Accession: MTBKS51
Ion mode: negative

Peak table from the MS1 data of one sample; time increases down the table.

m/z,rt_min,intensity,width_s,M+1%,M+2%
110.950,9.13,5.1e0,5,-,-
183.016,9.14,1.4e1,9,-,-
647.306,9.14,6.1e0,6,-,-
118.991,9.14,6.1e0,2,-,-
217.860,9.16,1.1e1,6,-,-
103.922,9.17,1.7e1,19,-,-
293.173,9.18,8.1e0,5,-,-
511.089,9.18,1.9e1,9,-,-
137.012,9.19,3.5e1,4,-,-
146.941,9.19,1.9e1,4,-,-
125.881,9.20,9.1e0,4,-,-
520.068,9.20,8.0e0,3,-,-
678.013,9.22,6.1e0,4,-,-
146.935,9.23,2.4e1,8,-,-
125.933,9.23,1.9e1,6,-,-
218.988,9.23,4.1e0,4,-,-
144.923,9.24,3.2e1,24,-,-
127.877,9.25,7.1e0,3,-,-
532.089,9.26,9.1e0,4,-,-
163.901,9.27,7.1e0,4,-,-
134.988,9.28,1.6e1,18,-,-
118.992,9.28,9.5e0,12,-,-
485.285,9.28,4.1e0,2,-,-
123.907,9.29,6.5e0,7,-,-
173.871,9.30,1.8e1,5,-,-
117.929,9.31,3.8e1,8,-,-
137.012,9.31,3.5e1,4,-,-
143.990,9.31,1.0e1,5,-,-
201.854,9.31,5.1e0,5,-,-
103.920,9.32,1.6e1,9,-,-
528.089,9.32,1.6e1,4,-,-
368.973,9.32,1.6e1,5,-,-
352.857,9.33,6.1e0,5,-,-
679.986,9.33,5.1e0,6,-,-
135.905,9.34,1.2e1,3,-,-
178.974,9.34,1.1e1,6,-,-
118.996,9.35,8.1e0,8,-,-
522.048,9.35,4.1e0,5,-,-
679.014,9.37,4.1e0,4,-,-
206.976,9.38,2.9e1,4,-,-
171.932,9.38,1.0e1,13,-,-
101.930,9.39,7.9e0,5,-,-
529.110,9.39,4.8e0,3,-,-
183.008,9.39,1.3e1,4,-,-
173.933,9.39,8.1e0,3,-,-
307.852,9.39,7.1e0,4,-,-
100.933,9.40,3.9e1,29,-,-
112.988,9.40,1.0e1,4,-,-
143.987,9.40,8.1e0,3,-,-
150.920,9.40,4.1e0,6,-,-
114.935,9.41,1.9e1,16,-,-
103.923,9.41,1.6e1,3,-,-
144.880,9.42,4.1e0,6,-,-
102.949,9.45,3.6e1,54,-,-
134.898,9.45,1.5e1,3,-,-
137.009,9.46,3.8e1,74,-,-
199.853,9.46,1.1e1,4,-,-
368.969,9.47,4.7e1,3,-,-
206.971,9.48,3.1e1,5,-,-
125.874,9.48,1.2e1,9,-,-
118.989,9.48,7.3e0,4,-,-
272.788,9.48,6.1e0,4,-,-
173.874,9.49,2.2e1,9,-,-
143.988,9.49,4.1e0,3,-,-
178.844,9.49,4.1e0,4,-,-
125.930,9.50,2.6e1,33,-,-
178.981,9.50,1.7e1,7,-,-
183.013,9.50,1.5e1,7,-,-
113.931,9.50,7.1e0,6,-,-
187.849,9.51,1.3e1,6,-,-
200.869,9.51,4.1e0,3,-,-
129.933,9.51,3.1e0,4,-,-
172.867,9.53,1.2e1,9,-,-
135.902,9.54,9.1e0,6,-,-
127.875,9.54,6.2e0,3,-,-
146.936,9.55,2.4e1,9,-,-
174.874,9.55,1.1e1,4,-,-
368.974,9.56,3.9e1,18,-,-
118.935,9.56,8.1e0,4,-,-
155.873,9.56,4.1e0,4,-,-
112.983,9.57,7.1e0,3,-,-
100.933,9.58,5.0e1,38,-,-
145.932,9.59,2.2e1,10,-,-
288.779,9.59,6.1e0,2,-,-
117.930,9.60,3.4e1,19,-,-
173.873,9.60,1.8e1,4,-,-
352.844,9.60,7.1e0,9,-,-
110.951,9.60,6.1e0,5,-,-
144.923,9.61,3.7e1,14,-,-
174.870,9.61,1.4e1,6,-,-
125.873,9.61,1.1e1,7,-,-
134.896,9.61,1.3e1,11,-,-
189.861,9.61,1.3e1,4,-,-
162.983,9.63,2.2e1,20,-,-
102.949,9.65,3.4e1,12,-,-
154.924,9.65,3.0e0,4,-,-
173.927,9.67,8.1e0,4,-,-
102.947,9.67,2.8e1,6,-,-
178.982,9.67,1.5e1,5,-,-
112.990,9.69,8.1e0,5,-,-
125.930,9.70,3.3e1,29,-,-
190.932,9.70,1.6e1,11,-,-
134.894,9.70,1.4e1,5,-,-
217.859,9.70,1.1e1,2,-,-
103.920,9.71,1.8e1,8,-,-
218.870,9.71,1.7e1,4,-,-
118.928,9.71,1.2e1,6,-,-
187.974,9.71,9.1e0,7,-,-
125.928,9.72,2.5e1,6,-,-
174.878,9.72,1.4e1,4,-,-
102.949,9.72,3.0e1,7,-,-
114.938,9.72,1.7e1,14,-,-
178.976,9.72,1.2e1,6,-,-
110.949,9.72,6.1e0,4,-,-
113.927,9.73,6.1e0,3,-,-
135.900,9.75,1.0e1,10,-,-
102.946,9.76,2.6e1,5,-,-
145.932,9.77,2.3e1,17,-,-
172.864,9.77,1.4e1,3,-,-
272.788,9.78,1.2e1,7,-,-
118.993,9.78,1.0e1,9,-,-
183.015,9.81,1.7e1,2,-,-
249.184,9.83,2.1e1,9,-,-
114.935,9.83,1.9e1,6,-,-
485.273,9.83,3.2e1,9,-,-
206.972,9.83,3.1e1,8,-,-
144.923,9.83,3.1e1,11,-,-
134.988,9.83,1.6e1,11,-,-
178.977,9.83,1.4e1,5,-,-
217.863,9.83,8.1e0,7,-,-
531.279,9.84,3.8e1,8,-,-
117.928,9.84,3.1e1,7,-,-
584.197,9.84,9.0e0,5,-,-
199.856,9.85,1.3e1,5,-,-
183.018,9.86,1.4e1,7,-,-
532.266,9.87,1.4e1,4,-,-
190.924,9.89,1.1e1,4,-,-
126.927,9.89,7.1e0,5,-,-
173.931,9.89,6.1e0,4,-,-
532.284,9.90,1.3e1,4,-,-
459.223,9.90,7.1e0,5,-,-
180.895,9.90,5.1e0,5,-,-
146.938,9.91,2.1e1,10,-,-
469.776,9.91,9.1e0,5,-,-
136.896,9.92,1.1e1,9,-,-
112.986,9.93,8.4e0,5,-,-
127.943,9.93,6.7e0,6,-,-
143.989,9.94,1.1e1,4,-,-
118.994,9.94,8.1e0,5,-,-
134.896,9.94,1.8e1,11,-,-
173.873,9.96,2.0e1,12,-,-
187.856,9.96,1.2e1,3,-,-
129.932,9.96,7.1e0,3,-,-
165.902,9.97,6.7e0,4,-,-
102.949,9.99,3.7e1,26,-,-
178.982,9.99,1.2e1,4,-,-
134.982,9.99,1.1e1,6,-,-
334.785,9.99,4.1e0,3,-,-
229.016,9.99,3.0e0,3,-,-
134.892,10.00,1.4e1,7,-,-
144.925,10.00,3.1e1,8,-,-
368.967,10.00,9.1e0,6,-,-
127.871,10.00,7.1e0,8,-,-
118.936,10.01,1.1e1,6,-,-
103.920,10.03,1.9e1,7,-,-
162.986,10.03,1.8e1,7,-,-
125.871,10.03,1.7e1,3,-,-
127.937,10.03,8.7e0,4,-,-
145.928,10.04,1.8e1,3,-,-
173.867,10.04,1.4e1,6,-,-
144.920,10.05,2.8e1,4,-,-
206.970,10.05,2.4e1,8,-,-
122.900,10.05,4.1e0,3,-,-
262.860,10.05,1.4e1,4,-,-
189.850,10.05,5.1e0,4,-,-
180.908,10.05,5.1e0,4,-,-
584.180,10.05,5.1e0,5,-,-
675.350,10.06,4.4e1,8,-,-
112.989,10.06,1.1e1,5,-,-
102.946,10.07,2.8e1,4,-,-
183.015,10.07,1.5e1,4,-,-
218.868,10.07,8.1e0,6,-,-
168.986,10.07,5.1e0,6,-,-
169.873,10.07,3.0e0,5,-,-
485.270,10.08,2.6e1,8,-,-
125.933,10.08,2.4e1,7,-,-
144.924,10.09,3.4e1,8,-,-
176.867,10.10,4.1e0,3,-,-
187.985,10.11,1.0e1,6,-,-
125.926,10.12,2.7e1,7,-,-
249.187,10.12,1.2e1,4,-,-
218.871,10.13,1.1e1,5,-,-
103.921,10.14,1.7e1,12,-,-
173.929,10.14,8.1e0,3,-,-
675.363,10.15,3.7e1,4,-,-
127.868,10.15,7.1e0,5,-,-
143.989,10.16,5.1e0,6,-,-
232.828,10.16,3.0e0,4,-,-
114.935,10.16,1.8e1,15,-,-
722.366,10.16,9.2e0,5,-,-
135.901,10.16,7.1e0,2,-,-
117.930,10.17,3.1e1,9,-,-
111.939,10.17,3.0e0,4,-,-
145.931,10.18,1.7e1,6,-,-
162.988,10.18,1.3e1,4,-,-
190.921,10.18,1.1e1,3,-,-
485.272,10.19,2.1e1,4,-,-
178.983,10.20,1.4e1,4,-,-
199.848,10.20,6.1e0,5,-,-
235.922,10.21,8.1e0,5,-,-
429.809,10.21,7.1e0,5,-,-
230.861,10.21,4.1e0,4,-,-
146.935,10.22,2.5e1,6,-,-
272.788,10.22,1.1e1,4,-,-
187.853,10.22,8.1e0,4,-,-
143.994,10.23,7.1e0,7,-,-
675.354,10.24,2.4e1,2,-,-
100.934,10.25,4.9e1,20,-,-
118.929,10.25,1.1e1,5,-,-
486.284,10.25,6.1e0,5,-,-
127.870,10.26,1.1e1,7,-,-
102.951,10.27,2.9e1,8,-,-
190.923,10.27,1.0e1,3,-,-
112.985,10.27,8.4e0,5,-,-
531.276,10.28,2.2e1,18,-,-
117.930,10.29,2.9e1,3,-,-
162.978,10.29,1.9e1,5,-,-
198.861,10.29,6.1e0,3,-,-
122.894,10.29,6.1e0,4,-,-
125.875,10.30,1.8e1,6,-,-
134.989,10.30,1.6e1,9,-,-
352.848,10.32,7.1e0,3,-,-
145.927,10.33,1.6e1,6,-,-
235.927,10.33,6.3e0,7,-,-
165.907,10.33,6.1e0,6,-,-
137.012,10.34,3.3e1,7,-,-
200.865,10.34,8.1e0,5,-,-
183.018,10.35,1.2e1,5,-,-
249.179,10.35,1.2e1,3,-,-
103.924,10.35,1.1e1,3,-,-
154.939,10.36,6.1e0,7,-,-
135.929,10.36,3.9e0,4,-,-
136.894,10.37,8.1e0,4,-,-
109.942,10.37,4.1e0,5,-,-
649.288,10.37,4.1e0,4,-,-
174.876,10.38,1.5e1,15,-,-
147.898,10.38,4.5e0,4,-,-
158.914,10.38,4.1e0,4,-,-
178.976,10.38,1.7e1,6,-,-
103.920,10.38,1.2e1,5,-,-
288.780,10.38,6.1e0,2,-,-
233.839,10.38,5.1e0,5,-,-
675.349,10.39,3.3e1,13,-,-
134.897,10.39,1.7e1,14,-,-
135.903,10.39,1.2e1,7,-,-
200.860,10.39,1.2e1,8,-,-
187.856,10.39,1.1e1,9,-,-
206.972,10.42,3.0e1,7,-,-
199.855,10.42,1.3e1,6,-,-
172.859,10.43,1.2e1,7,-,-
190.872,10.43,4.1e0,6,-,-
100.934,10.43,4.2e1,4,-,-
110.950,10.44,8.1e0,5,-,-
118.996,10.44,5.6e0,6,-,-
144.923,10.45,3.3e1,27,-,-
146.938,10.45,2.0e1,13,-,-
676.363,10.45,8.6e0,5,-,-
112.989,10.45,8.1e0,5,-,-
476.205,10.46,4.1e0,4,-,-
352.862,10.47,7.8e0,3,-,-
102.949,10.48,3.3e1,7,-,-
339.198,10.48,6.1e0,4,-,-
135.899,10.49,1.1e1,4,-,-
113.931,10.49,6.1e0,5,-,-
117.928,10.49,3.2e1,21,-,-
418.977,10.49,2.3e1,6,-,-
126.934,10.49,1.2e1,7,-,-
210.950,10.50,5.1e0,6,-,-
235.923,10.50,4.1e0,4,-,-
101.931,10.51,1.3e1,6,-,-
272.790,10.51,1.2e1,4,-,-
418.957,10.54,1.9e1,4,-,-
112.985,10.54,7.2e0,6,-,-
206.970,10.54,2.3e1,6,-,-
114.940,10.54,1.5e1,9,-,-
263.867,10.54,6.1e0,5,-,-
129.934,10.56,6.9e0,4,-,-
675.355,10.57,2.8e1,5,46,-
162.981,10.57,2.0e1,6,-,-
135.904,10.58,1.1e1,4,-,-
216.854,10.58,9.5e0,7,-,-
187.975,10.58,5.4e0,3,-,-
103.922,10.59,1.7e1,16,-,-
127.936,10.59,6.1e0,4,-,-
145.930,10.60,1.8e1,6,-,-
339.212,10.60,6.1e0,5,-,-
262.857,10.60,1.3e1,6,-,-
485.277,10.61,1.1e1,3,-,-
183.017,10.63,1.7e1,5,-,-
368.979,10.63,7.1e0,4,-,-
134.990,10.64,1.3e1,5,-,-
187.852,10.64,1.1e1,6,-,-
126.936,10.64,9.6e0,7,-,-
741.469,10.64,5.1e0,7,-,-
418.972,10.65,2.0e1,6,-,-
125.931,10.65,3.0e1,36,-,-
173.873,10.65,1.9e1,8,-,-
146.938,10.65,1.7e1,4,-,-
112.990,10.65,1.0e1,6,-,-
118.995,10.65,8.1e0,8,-,-
114.936,10.67,1.7e1,6,-,-
125.877,10.68,9.4e0,6,-,-
297.151,10.68,8.1e0,4,-,-
162.980,10.69,2.0e1,9,-,-
162.928,10.69,7.1e0,5,-,-
144.921,10.71,3.0e1,2,-,-
135.901,10.71,1.1e1,7,-,-
272.777,10.71,7.9e0,5,-,-
637.605,10.71,5.1e0,4,-,-
218.872,10.72,1.1e1,6,-,-
183.020,10.72,9.2e0,4,-,-
113.928,10.72,6.1e0,7,-,-
146.935,10.73,1.2e1,5,-,-
171.932,10.76,8.1e0,9,-,-
144.926,10.76,2.7e1,2,-,-
136.892,10.76,1.1e1,3,-,-
127.923,10.76,5.1e0,4,-,-
174.870,10.77,1.6e1,5,-,-
176.863,10.77,6.1e0,4,-,-
215.879,10.78,2.3e0,3,-,-
178.980,10.79,1.3e1,12,-,-
485.278,10.79,7.1e0,7,-,-
200.859,10.80,1.3e1,10,-,-
741.469,10.81,6.1e0,4,-,-
274.804,10.81,3.0e0,4,-,-
429.798,10.82,4.1e0,5,-,-
146.936,10.82,1.7e1,10,-,-
162.984,10.82,1.4e1,3,-,-
134.989,10.82,1.3e1,7,-,-
180.893,10.82,6.1e0,4,-,-
100.933,10.83,4.4e1,38,-,-
173.871,10.83,1.7e1,4,-,-
110.950,10.83,7.1e0,8,-,-
144.924,10.84,3.7e1,24,-,-
172.857,10.86,9.3e0,5,-,-
128.924,10.86,4.1e0,3,-,-
105.937,10.87,4.1e0,4,-,-
145.930,10.87,2.1e1,14,-,-
137.908,10.87,3.0e0,3,-,-
114.938,10.88,1.7e1,3,-,-
187.983,10.88,1.5e1,4,-,-
201.854,10.88,4.1e0,3,-,-
741.448,10.89,9.4e0,3,-,-
198.870,10.89,5.8e0,3,-,-
147.886,10.89,5.1e0,5,-,-
137.009,10.90,3.6e1,28,-,-
216.850,10.90,1.0e1,4,-,-
136.895,10.90,9.1e0,9,-,-
273.794,10.90,6.1e0,5,-,-
521.695,10.90,3.0e0,4,-,-
114.935,10.91,2.0e1,11,-,-
117.931,10.92,3.6e1,9,-,-
143.992,10.92,5.1e0,4,-,-
199.854,10.93,1.7e1,12,-,-
103.920,10.93,1.4e1,14,-,-
200.862,10.93,7.8e0,6,-,-
162.984,10.93,1.8e1,11,-,-
143.937,10.93,3.0e0,6,-,-
297.142,10.97,1.3e1,4,-,-
125.930,10.98,3.5e1,31,-,-
501.113,10.98,4.1e0,4,-,-
134.895,10.98,2.1e1,18,-,-
178.979,10.99,1.4e1,4,-,-
206.973,11.01,3.4e1,34,-,-
172.864,11.01,1.4e1,7,-,-
113.931,11.01,7.1e0,2,-,-
176.854,11.01,5.0e0,7,-,-
134.899,11.02,2.0e1,5,-,-
134.988,11.04,1.2e1,11,-,-
135.900,11.04,7.1e0,6,-,-
117.928,11.05,3.2e1,5,-,-
118.921,11.06,1.2e1,5,-,-
102.950,11.07,3.6e1,31,-,-
297.141,11.07,8.1e0,4,-,-
118.996,11.08,1.4e1,14,-,-
146.942,11.09,1.9e1,6,-,-
190.923,11.09,7.1e0,4,-,-
104.931,11.09,7.1e0,7,-,-
101.939,11.10,9.1e0,3,-,-
368.969,11.11,5.1e0,3,-,-
141.923,11.11,5.1e0,4,-,-
125.876,11.12,1.4e1,6,-,-
183.009,11.12,1.2e1,8,-,-
476.201,11.12,4.1e0,3,-,-
127.939,11.13,1.0e1,4,-,-
171.932,11.13,9.1e0,5,-,-
235.926,11.14,6.1e0,4,-,-
162.982,11.15,2.1e1,20,-,-
146.938,11.15,1.9e1,4,-,-
101.936,11.15,1.3e1,9,-,-
